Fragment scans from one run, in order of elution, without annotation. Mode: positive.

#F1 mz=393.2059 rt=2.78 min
Ion m/z  INTENSITY
113.131  31
149.023  199
150.024  43
208.095  999
209.095  141
210.102  49

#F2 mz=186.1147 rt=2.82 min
Ion m/z  INTENSITY
98.060  93
98.959  45
116.972  97
126.055  999
127.059  112
144.066  499
186.115  43

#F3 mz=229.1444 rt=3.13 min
Ion m/z  INTENSITY
100.073  41
109.102  32
116.936  48
123.077  59
126.054  109
130.046  32
140.033  33
144.065  29
149.055  31
151.111  39
158.046  58
190.078  35
229.141  999

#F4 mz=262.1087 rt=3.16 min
Ion m/z  INTENSITY
105.071  64
124.040  48
165.056  66
176.104  75
185.978  76
203.964  70
219.096  183
221.975  190
222.105  58
223.085  53
231.120  80
262.105  999

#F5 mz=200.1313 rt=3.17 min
Ion m/z  INTENSITY
108.045  111
112.077  138
125.046  74
140.070  999
141.073  266
156.144  85
158.045  122
158.080  180
163.079  72
169.056  73
177.911  84
178.064  74
185.087  83
200.128  193

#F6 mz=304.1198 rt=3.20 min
Ion m/z  INTENSITY
93.048  84
124.041  80
157.098  84
180.075  87
183.065  97
205.129  140
207.063  323
216.022  86
226.218  83
237.112  80
244.093  236
245.101  107
251.070  60
304.116  999

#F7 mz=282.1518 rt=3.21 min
Ion m/z  INTENSITY
98.058  60
157.087  42
203.965  46
204.101  74
210.095  68
222.115  64
223.096  49
234.126  43
236.109  58
236.141  76
238.119  53
264.138  160
265.140  61
282.150  999

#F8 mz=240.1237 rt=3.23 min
Ion m/z  INTENSITY
130.009  76
141.067  54
157.017  79
163.080  79
164.081  78
180.097  177
181.090  91
185.170  78
205.125  55
208.095  218
220.036  76
238.106  112
240.122  999

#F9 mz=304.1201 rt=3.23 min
Ion m/z  INTENSITY
204.100  836
205.126  311
206.130  434
207.064  999
221.105  557
244.094  532
245.098  729
261.098  524

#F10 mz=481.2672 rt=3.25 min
Ion m/z  INTENSITY
180.101  90
186.045  50
191.081  46
240.123  165
242.072  46
254.098  69
265.121  46
266.142  53
268.120  55
283.127  61
284.088  47
286.007  133
311.152  45
481.263  999

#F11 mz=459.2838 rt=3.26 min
Ion m/z  INTENSITY
140.069  46
180.100  214
181.104  37
208.089  53
240.122  999
241.123  198
242.131  119
258.147  54
266.135  36
267.118  66
271.053  44

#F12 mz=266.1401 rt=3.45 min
Ion m/z  INTENSITY
124.040  999
125.048  231
126.053  154
127.060  93
181.086  117
190.083  107
203.964  99
205.129  104
205.965  206
210.135  106
221.976  480
222.987  98
223.975  974
224.976  120

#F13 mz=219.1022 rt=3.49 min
Ion m/z  INTENSITY
113.972  60
138.007  55
140.074  88
162.054  57
177.040  57
196.003  56
208.110  60
219.101  999

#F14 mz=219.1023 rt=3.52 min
Ion m/z  INTENSITY
112.072  247
140.072  141
162.052  195
164.001  272
167.995  186
217.096  314
219.099  999

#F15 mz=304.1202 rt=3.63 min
Ion m/z  INTENSITY
105.072  31
107.047  27
109.100  75
137.058  23
149.042  19
191.113  34
195.961  19
204.109  31
205.132  95
207.062  69
214.109  19
232.096  19
244.093  144
304.116  999

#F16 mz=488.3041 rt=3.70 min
Ion m/z  INTENSITY
98.062  37
133.084  43
145.076  43
244.095  125
245.110  49
250.142  46
254.134  66
259.052  54
304.116  999
305.121  143
352.142  44
352.676  47
486.258  48
488.300  75

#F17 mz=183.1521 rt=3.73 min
Ion m/z  INTENSITY
124.073  24
124.961  25
156.139  999
157.142  153
183.149  201

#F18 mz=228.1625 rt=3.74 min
Ion m/z  INTENSITY
98.062  309
118.927  74
122.062  71
126.055  999
127.058  197
129.057  69
135.020  75
144.065  565
156.065  98
169.177  77
170.084  204
186.113  139
198.112  79
228.165  103

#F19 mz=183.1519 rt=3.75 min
Ion m/z  INTENSITY
97.969  78
107.082  61
115.965  44
119.089  39
123.079  58
124.073  66
126.054  57
143.971  42
156.138  999
157.139  140
158.043  40
174.971  57
181.121  46
183.149  202

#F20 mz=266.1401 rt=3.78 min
Ion m/z  INTENSITY
96.047  60
97.068  62
105.071  87
117.845  62
127.040  60
139.076  81
180.099  106
193.047  125
205.130  119
224.092  134
228.118  67
250.151  71
264.131  108
266.137  999

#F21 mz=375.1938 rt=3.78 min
Ion m/z  INTENSITY
103.041  72
111.071  70
157.048  84
159.119  80
191.099  62
205.131  112
258.176  72
265.137  59
287.066  75
312.996  85
330.127  73
339.058  70
373.143  61
375.190  999

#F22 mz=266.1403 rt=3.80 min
Ion m/z  INTENSITY
137.029  80
157.071  74
186.972  72
193.049  218
193.113  71
195.024  96
204.103  90
206.081  104
207.983  85
224.088  239
247.136  74
254.920  72
264.137  142
266.137  999

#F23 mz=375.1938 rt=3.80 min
Ion m/z  INTENSITY
171.081  75
213.117  78
228.997  71
233.047  80
242.992  103
249.085  61
265.092  97
271.152  74
288.098  132
335.193  63
341.203  59
359.159  76
373.190  95
375.188  999

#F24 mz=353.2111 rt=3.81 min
Ion m/z  INTENSITY
148.075  160
176.071  520
205.098  342
221.094  160
233.093  661
239.104  168
251.102  172
265.159  155
269.113  225
293.150  367
311.160  999
312.164  196
351.185  314
353.206  788

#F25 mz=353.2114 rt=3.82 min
Ion m/z  INTENSITY
120.080  137
126.054  144
148.074  420
166.085  148
176.071  644
177.075  161
205.096  321
221.094  291
233.091  999
239.101  147
251.101  637
265.155  159
293.147  161
311.160  606

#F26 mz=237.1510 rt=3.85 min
Ion m/z  INTENSITY
105.070  54
107.086  60
109.066  142
123.082  52
135.083  139
138.056  61
140.082  53
144.090  65
159.118  80
161.096  63
163.073  121
175.110  60
235.139  60
237.149  999

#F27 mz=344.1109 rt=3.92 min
Ion m/z  INTENSITY
105.069  225
167.103  184
197.080  178
239.127  170
241.065  276
256.089  955
257.091  213
260.090  173
283.009  178
284.082  999
302.083  167
308.078  170
330.084  265
342.197  273

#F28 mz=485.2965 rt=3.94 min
Ion m/z  INTENSITY
169.099  177
250.140  429
255.122  999
259.056  481
260.062  170
271.050  173
337.251  173
412.284  300
413.273  300
430.294  177
431.297  199
466.319  373
470.286  326
482.285  183

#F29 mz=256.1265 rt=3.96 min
Ion m/z  INTENSITY
98.061  431
105.071  818
128.073  477
137.055  439
153.054  681
159.119  636
172.073  401
178.127  416
201.141  394
213.072  999
221.075  431
230.098  447
237.153  409
254.102  681

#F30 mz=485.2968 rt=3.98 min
Ion m/z  INTENSITY
203.145  189
213.164  440
250.141  488
255.117  485
256.122  224
257.131  218
259.055  999
412.283  514
413.274  314
430.295  312
448.301  202
466.318  562
467.316  242
470.291  216

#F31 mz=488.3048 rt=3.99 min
Ion m/z  INTENSITY
237.106  42
250.139  55
259.055  189
260.060  54
261.050  56
263.128  46
293.132  45
412.282  55
413.272  66
414.266  51
470.291  52
471.292  51
486.254  57
488.299  999

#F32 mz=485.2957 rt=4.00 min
Ion m/z  INTENSITY
199.147  277
250.140  294
251.127  265
259.053  999
337.249  216
338.252  171
412.286  400
413.277  230
430.297  273
448.306  232
466.319  434
467.321  241
471.284  210
485.289  206

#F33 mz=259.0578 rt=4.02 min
Ion m/z  INTENSITY
98.062  100
105.067  107
132.081  92
154.067  73
171.081  69
176.069  70
199.092  75
199.129  67
201.166  75
217.101  66
229.131  86
242.101  92
257.246  98
259.054  999

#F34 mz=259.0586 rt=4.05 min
Ion m/z  INTENSITY
100.072  110
105.071  160
121.101  89
126.054  80
132.080  92
138.059  72
156.084  104
168.101  74
202.084  130
228.084  83
231.107  262
257.131  88
257.270  77
259.055  999

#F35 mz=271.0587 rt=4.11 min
Ion m/z  INTENSITY
105.068  427
119.087  427
141.063  565
150.008  558
159.119  448
187.107  448
211.147  661
212.154  427
216.101  468
244.127  489
253.100  647
253.137  999
255.176  537
262.141  889

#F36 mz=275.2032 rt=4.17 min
Ion m/z  INTENSITY
143.031  193
157.100  199
181.093  193
211.146  217
216.147  197
244.132  234
253.137  999
255.173  368
258.113  206
262.144  764
271.145  232
273.160  210
273.185  291
275.200  620

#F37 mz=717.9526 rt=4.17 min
Ion m/z  INTENSITY
319.238  156
337.250  260
338.251  145
365.191  176
375.188  362
412.285  779
413.287  239
430.297  347
448.307  213
466.317  588
467.317  149
488.293  382
504.263  999
505.264  309

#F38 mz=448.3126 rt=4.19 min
Ion m/z  INTENSITY
147.116  147
157.099  142
159.116  121
185.132  129
209.132  126
213.161  117
227.143  129
319.241  241
337.253  222
412.284  999
413.288  472
414.296  147
430.296  439
448.306  173

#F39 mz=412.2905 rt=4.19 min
Ion m/z  INTENSITY
123.081  340
157.100  408
158.085  314
159.120  374
171.094  302
185.134  387
199.150  412
213.158  629
227.086  349
237.157  310
309.258  383
319.242  629
337.250  999
338.250  476

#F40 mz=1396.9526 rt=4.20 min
Ion m/z  INTENSITY
412.285  382
413.290  116
430.294  616
431.299  213
448.306  434
449.308  158
450.309  60
466.317  999
467.319  278
468.324  76
931.624  712
932.627  538
933.629  109
934.632  50

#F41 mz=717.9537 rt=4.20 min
Ion m/z  INTENSITY
337.252  237
365.198  127
367.203  107
375.187  199
412.284  427
413.289  226
430.295  240
448.305  168
466.314  378
467.320  100
488.298  255
504.262  999
505.266  294
506.269  102

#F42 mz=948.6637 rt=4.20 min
Ion m/z  INTENSITY
337.253  144
412.284  477
413.286  155
430.295  276
431.301  166
448.306  98
466.315  232
483.345  138
488.300  999
489.300  275
504.263  172
931.626  194
932.624  100
933.628  95

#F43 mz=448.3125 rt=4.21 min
Ion m/z  INTENSITY
158.080  182
209.131  193
213.165  159
237.164  210
238.166  138
250.145  186
277.112  129
281.088  167
319.239  234
337.253  222
412.285  999
413.287  200
414.291  188
430.296  428

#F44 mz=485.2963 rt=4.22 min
Ion m/z  INTENSITY
337.254  606
412.284  999
413.278  519
430.295  469
431.292  285
448.305  395
449.310  226
466.317  596
470.286  253
471.286  211
476.285  237
476.786  234
483.237  218
485.289  279

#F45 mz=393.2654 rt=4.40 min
Ion m/z  INTENSITY
105.071  69
107.083  102
119.083  78
149.022  324
150.029  102
158.095  80
187.086  72
251.103  71
277.096  64
335.097  66
353.210  66
391.176  72
391.246  409
393.262  999

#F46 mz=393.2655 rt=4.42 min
Ion m/z  INTENSITY
147.083  61
147.115  77
149.023  326
150.025  96
151.007  66
161.056  99
162.050  63
210.114  65
237.082  77
273.189  77
351.144  61
391.193  84
391.243  234
393.260  999

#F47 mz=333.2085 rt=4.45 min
Ion m/z  INTENSITY
105.068  27
107.083  60
109.066  30
109.099  37
122.072  33
131.086  37
145.099  34
163.112  43
169.097  31
239.178  34
275.201  61
315.197  34
331.189  293
333.204  999

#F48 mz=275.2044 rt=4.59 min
Ion m/z  INTENSITY
103.053  196
105.069  307
107.087  160
117.070  151
119.085  227
133.064  170
133.103  264
143.087  131
145.098  159
147.115  281
157.101  152
169.100  187
239.175  163
275.200  999

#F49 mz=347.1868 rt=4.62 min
Ion m/z  INTENSITY
124.043  648
157.100  882
160.119  808
171.103  627
195.113  818
217.134  691
226.128  999
268.130  648
271.165  712
273.180  967
288.152  850
327.275  670
331.147  680
345.163  670

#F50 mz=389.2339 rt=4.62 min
Ion m/z  INTENSITY
99.043  288
147.077  274
149.023  657
155.107  318
166.051  282
171.104  336
184.060  836
195.135  282
255.095  226
255.198  306
291.193  306
330.174  502
367.171  518
389.230  999

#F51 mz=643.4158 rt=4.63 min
Ion m/z  INTENSITY
222.156  20
331.188  167
332.197  36
333.204  999
334.208  241
335.175  28
335.215  113
336.225  24
641.265  24
643.409  38

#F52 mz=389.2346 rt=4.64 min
Ion m/z  INTENSITY
131.086  255
149.023  631
150.026  282
195.136  376
213.145  282
215.160  301
233.093  244
255.196  234
261.173  247
275.200  451
291.200  269
292.199  236
367.178  242
389.231  999

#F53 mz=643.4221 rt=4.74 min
Ion m/z  INTENSITY
331.188  231
332.191  102
333.205  999
334.207  250
335.217  128
336.219  28

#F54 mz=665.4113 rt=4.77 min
Ion m/z  INTENSITY
212.125  320
255.200  95
275.200  176
293.211  109
331.184  138
333.205  524
334.201  264
335.223  102
353.175  196
355.185  210
357.205  999
358.208  305
359.217  185
662.396  114

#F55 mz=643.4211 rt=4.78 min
Ion m/z  INTENSITY
331.188  157
332.190  59
333.205  999
334.207  230
335.215  91
336.222  26

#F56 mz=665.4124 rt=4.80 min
Ion m/z  INTENSITY
212.128  125
275.204  131
331.188  172
333.204  578
334.202  211
351.202  96
353.171  178
355.186  274
356.191  194
357.203  999
358.206  265
359.217  275
393.267  133
662.400  125

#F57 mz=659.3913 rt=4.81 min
Ion m/z  INTENSITY
251.095  441
255.093  284
267.092  209
269.106  611
273.100  193
285.098  287
287.116  352
331.162  201
333.204  605
349.171  394
357.201  189
367.177  366
657.370  313
659.383  999

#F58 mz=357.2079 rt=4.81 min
Ion m/z  INTENSITY
105.074  145
119.083  84
123.103  71
135.129  72
161.094  113
199.078  86
209.087  73
257.183  94
275.201  110
287.119  89
315.083  73
348.049  73
355.181  145
357.204  999

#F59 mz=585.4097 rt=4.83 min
Ion m/z  INTENSITY
98.063  35
114.128  999
115.130  149
145.099  46
157.098  38
159.116  36
204.101  35
275.197  78
277.177  50
321.151  40
333.202  128
357.197  41
368.291  57
524.276  35

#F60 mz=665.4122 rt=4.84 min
Ion m/z  INTENSITY
199.111  83
212.128  339
275.198  85
333.201  483
334.207  136
353.167  159
355.187  134
357.203  999
358.205  183
359.216  188
391.239  100
662.390  79
663.306  93
665.405  153

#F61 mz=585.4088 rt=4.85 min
Ion m/z  INTENSITY
66.908  74
97.026  55
114.128  999
115.131  132
227.214  70
255.206  132
275.167  63
275.197  99
277.138  71
277.177  74
315.190  61
333.207  242
470.018  55
583.267  61

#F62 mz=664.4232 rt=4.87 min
Ion m/z  INTENSITY
212.126  461
257.190  146
333.204  578
351.179  159
351.212  214
355.186  476
356.189  246
357.203  999
358.208  293
359.221  263
393.268  145
660.386  162
661.397  300
662.395  198

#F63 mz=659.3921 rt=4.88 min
Ion m/z  INTENSITY
237.081  224
251.094  649
255.089  431
267.089  359
269.105  999
285.099  855
287.115  409
303.112  208
331.157  311
333.203  207
349.171  843
350.169  384
367.179  682
368.188  195

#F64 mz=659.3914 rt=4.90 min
Ion m/z  INTENSITY
212.128  250
251.095  726
255.091  226
267.089  324
269.105  999
270.112  262
273.098  235
285.100  683
287.114  275
333.205  317
334.207  210
349.173  981
367.178  521
368.187  249

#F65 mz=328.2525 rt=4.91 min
Ion m/z  INTENSITY
107.086  317
121.106  280
133.102  289
137.095  317
181.126  320
195.135  777
209.115  277
249.076  277
270.113  353
275.200  999
276.201  311
277.178  299
285.102  509
293.209  558

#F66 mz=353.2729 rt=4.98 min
Ion m/z  INTENSITY
133.101  105
135.118  103
147.117  106
177.127  109
235.169  102
257.187  179
270.070  302
272.070  96
275.201  999
276.205  235
291.228  87
293.212  414
294.221  109
317.250  111

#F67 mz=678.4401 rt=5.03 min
Ion m/z  INTENSITY
114.128  199
212.128  999
213.135  222
274.200  212
275.202  166
311.152  147
331.188  337
333.203  455
335.221  204
336.222  155
367.161  280
369.185  270
393.258  188
678.432  838

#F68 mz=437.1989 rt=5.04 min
Ion m/z  INTENSITY
59.932  86
98.061  107
111.079  100
119.086  126
126.058  123
145.102  116
241.162  107
286.123  93
303.117  133
333.202  88
335.222  116
419.277  126
435.266  89
437.194  999

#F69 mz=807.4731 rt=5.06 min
Ion m/z  INTENSITY
381.104  44
393.263  196
394.261  87
413.113  68
417.262  90
418.188  40
419.286  51
420.208  41
436.243  45
437.194  999
438.196  305
439.201  63
493.219  40
499.299  42

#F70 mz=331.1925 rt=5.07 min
Ion m/z  INTENSITY
119.084  450
131.086  601
133.097  946
145.109  458
167.086  713
170.107  999
177.132  458
207.075  443
209.106  443
275.201  601
276.196  526
287.113  533
295.229  571
329.168  608

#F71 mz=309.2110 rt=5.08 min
Ion m/z  INTENSITY
109.062  68
119.086  91
125.095  88
133.101  98
189.115  107
219.075  60
223.131  262
224.141  62
273.182  187
291.196  999
292.200  242
293.206  204
307.185  130
307.230  85

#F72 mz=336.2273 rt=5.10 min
Ion m/z  INTENSITY
95.089  872
105.071  785
107.086  714
131.086  492
133.098  610
155.084  547
161.131  698
185.127  531
187.151  904
219.140  539
275.202  999
300.213  730
301.216  523
334.206  690

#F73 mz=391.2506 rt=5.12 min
Ion m/z  INTENSITY
131.087  212
135.081  278
147.083  183
149.024  999
161.077  183
167.035  258
171.098  246
255.171  215
269.100  223
273.188  232
274.188  312
291.198  326
367.179  223
389.227  446

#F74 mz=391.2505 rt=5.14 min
Ion m/z  INTENSITY
107.085  109
120.946  127
125.095  106
149.024  352
167.037  172
171.102  354
189.115  123
256.170  105
273.186  636
274.188  288
291.196  296
373.122  112
389.232  240
391.245  999

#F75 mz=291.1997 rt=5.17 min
Ion m/z  INTENSITY
91.054  306
119.084  227
121.067  214
122.068  320
133.064  287
143.108  280
147.080  699
175.112  264
223.135  274
237.162  267
249.164  287
271.169  287
273.184  999
275.203  340

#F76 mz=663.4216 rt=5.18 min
Ion m/z  INTENSITY
212.128  137
251.090  38
291.130  36
331.188  86
332.191  39
335.217  50
336.221  38
351.181  58
353.170  43
353.230  71
357.204  999
358.209  131
359.221  155
370.193  50

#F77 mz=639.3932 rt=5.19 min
Ion m/z  INTENSITY
330.241  27
331.189  999
332.193  269
333.201  53
335.219  233
357.210  22
639.398  24

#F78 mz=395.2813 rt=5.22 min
Ion m/z  INTENSITY
77.061  79
117.065  80
121.102  88
145.102  144
189.126  137
239.153  82
296.113  86
347.155  102
377.270  103
380.229  109
392.248  80
393.182  98
393.261  325
395.278  999

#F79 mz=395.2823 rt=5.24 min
Ion m/z  INTENSITY
105.072  144
107.046  50
107.085  50
131.083  51
159.072  73
161.094  50
173.133  57
185.135  56
199.115  85
203.125  52
229.117  65
392.252  138
393.263  250
395.277  999

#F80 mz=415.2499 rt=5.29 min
Ion m/z  INTENSITY
119.085  128
129.076  65
135.085  76
137.064  68
198.120  76
206.101  69
239.178  75
241.135  69
251.207  68
255.134  120
317.203  79
378.206  69
413.267  203
415.245  999

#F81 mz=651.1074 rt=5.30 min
Ion m/z  INTENSITY
153.991  108
172.007  508
196.043  507
214.016  210
214.056  174
335.222  999
336.222  378
337.231  97
359.218  206
385.060  82
427.061  124
647.446  92
649.400  100
651.102  701

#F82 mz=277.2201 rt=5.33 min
Ion m/z  INTENSITY
93.073  216
105.069  224
107.086  320
119.085  176
121.100  212
131.085  162
133.102  285
135.117  325
149.131  228
171.116  245
235.170  222
259.206  249
275.195  198
277.217  999

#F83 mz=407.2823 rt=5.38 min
Ion m/z  INTENSITY
120.088  48
133.102  46
137.057  63
151.033  48
163.110  46
173.113  41
223.136  49
241.068  41
296.089  50
373.180  44
373.236  47
405.198  50
405.258  120
407.277  999

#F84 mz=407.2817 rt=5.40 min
Ion m/z  INTENSITY
96.042  49
98.060  80
145.071  57
155.084  64
159.118  81
175.145  56
273.180  52
297.943  56
345.168  55
365.239  73
375.195  51
404.283  59
405.258  272
407.276  999

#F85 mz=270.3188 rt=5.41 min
Ion m/z  INTENSITY
107.084  483
109.099  353
131.092  331
133.067  244
158.196  999
159.115  456
166.031  353
171.114  315
195.142  223
201.133  244
237.186  266
238.225  234
245.153  347
264.157  320

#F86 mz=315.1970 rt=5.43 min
Ion m/z  INTENSITY
95.086  80
133.077  75
133.102  96
161.099  113
181.102  110
225.042  80
251.140  76
275.198  93
281.210  137
297.185  243
298.185  122
299.194  229
313.244  255
315.193  999

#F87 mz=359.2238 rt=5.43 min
Ion m/z  INTENSITY
99.999  584
105.069  556
119.082  518
133.101  424
134.107  575
141.096  546
152.057  612
159.089  546
173.132  424
261.112  490
277.218  396
303.220  377
340.142  414
357.189  999

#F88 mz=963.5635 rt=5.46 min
Ion m/z  INTENSITY
329.143  166
347.152  657
348.159  204
349.151  57
353.177  64
365.164  404
366.168  118
383.173  137
407.223  69
480.163  57
655.351  999
656.353  397
657.365  245
659.354  77

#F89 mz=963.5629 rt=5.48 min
Ion m/z  INTENSITY
329.144  125
347.152  582
348.153  145
353.167  75
365.164  601
366.163  87
370.165  55
383.174  86
393.196  58
655.352  999
656.354  393
657.352  117
658.355  93
659.349  53

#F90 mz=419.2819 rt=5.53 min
Ion m/z  INTENSITY
105.071  87
149.080  65
157.099  102
171.000  71
181.104  84
209.140  63
246.117  74
289.184  70
333.179  83
343.218  68
351.189  68
417.107  71
417.263  83
419.277  999

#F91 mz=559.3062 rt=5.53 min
Ion m/z  INTENSITY
126.052  104
138.052  208
186.111  83
216.107  79
251.105  118
287.235  87
309.144  93
331.162  110
395.194  174
397.204  99
427.228  89
527.276  81
557.357  362
559.301  999

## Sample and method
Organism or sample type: Cyanobacteria
Mass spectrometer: maXis
Preparation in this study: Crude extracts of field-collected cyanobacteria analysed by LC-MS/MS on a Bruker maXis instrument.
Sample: method: maXis LC-MS/MS; material: field-collected marine cyanobacteria crude extract
Dataset: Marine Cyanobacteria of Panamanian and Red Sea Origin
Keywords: cyanobacteria
MassIVE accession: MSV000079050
